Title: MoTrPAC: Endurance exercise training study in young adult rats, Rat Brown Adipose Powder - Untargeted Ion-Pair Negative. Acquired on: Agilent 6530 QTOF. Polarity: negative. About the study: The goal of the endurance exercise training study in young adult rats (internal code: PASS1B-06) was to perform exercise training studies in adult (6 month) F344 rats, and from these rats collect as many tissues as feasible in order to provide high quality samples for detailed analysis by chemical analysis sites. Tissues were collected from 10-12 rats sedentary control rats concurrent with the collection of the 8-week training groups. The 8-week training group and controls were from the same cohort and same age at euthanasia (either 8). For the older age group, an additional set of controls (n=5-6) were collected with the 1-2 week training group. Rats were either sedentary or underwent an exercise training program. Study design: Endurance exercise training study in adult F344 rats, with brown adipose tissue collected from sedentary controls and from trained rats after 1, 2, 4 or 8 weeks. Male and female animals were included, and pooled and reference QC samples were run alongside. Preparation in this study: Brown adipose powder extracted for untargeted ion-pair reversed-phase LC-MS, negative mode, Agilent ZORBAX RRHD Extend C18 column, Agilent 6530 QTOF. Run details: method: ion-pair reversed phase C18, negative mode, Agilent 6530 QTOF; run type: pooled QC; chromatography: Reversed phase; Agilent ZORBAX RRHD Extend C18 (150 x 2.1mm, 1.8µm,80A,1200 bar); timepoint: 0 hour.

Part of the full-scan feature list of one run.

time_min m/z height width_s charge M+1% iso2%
2.03 575.947 1.8e3 17 - - -
2.03 231.979 1.8e3 23 - - -
2.04 135.031 7.1e3 12 - - -
2.04 397.004 5.3e3 7 - - -
2.04 498.982 4.6e3 21 - - -
2.04 492.953 3.7e3 12 - - -
2.04 332.975 3.3e3 10 - - -
2.04 364.000 2.8e3 20 - - -
2.04 564.986 2.4e3 17 - - -
2.04 436.945 2.3e3 20 - - -
2.04 300.009 2.3e3 24 - - -
2.04 644.988 2.3e3 18 - - -
2.04 219.978 2.3e3 22 - - -
2.04 796.960 2.2e3 21 - - -
2.04 674.946 2.2e3 19 - - -
2.04 220.008 2.1e3 9 - - -
2.04 550.953 2.0e3 15 - - -
2.04 541.968 1.9e3 14 - - -
2.06 574.951 5.2e3 19 - - -
2.06 621.001 5.1e3 19 - - -
2.06 558.968 4.9e3 19 - - -
2.06 510.935 3.8e3 20 - - -
2.06 720.975 3.5e3 20 - - -
2.06 656.953 3.4e3 21 - - -
2.06 632.956 3.3e3 16 - - -
2.06 321.019 3.2e3 11 - - -
2.06 232.869 2.8e3 22 - - -
2.06 232.999 2.7e3 10 - - -
2.06 481.986 2.7e3 15 - - -
2.06 650.933 2.5e3 24 - - -
2.06 446.004 2.5e3 17 - - -
2.06 368.919 2.2e3 10 - - -
2.06 652.926 2.1e3 23 - - -
2.06 578.949 2.1e3 20 - - -
2.06 396.876 2.1e3 20 - - -
2.06 654.940 2.0e3 12 - - -
2.06 634.955 2.0e3 6 1 66 -
2.06 716.956 1.9e3 10 - - -
2.06 235.978 1.9e3 12 - - -
2.06 814.939 1.8e3 17 - - -
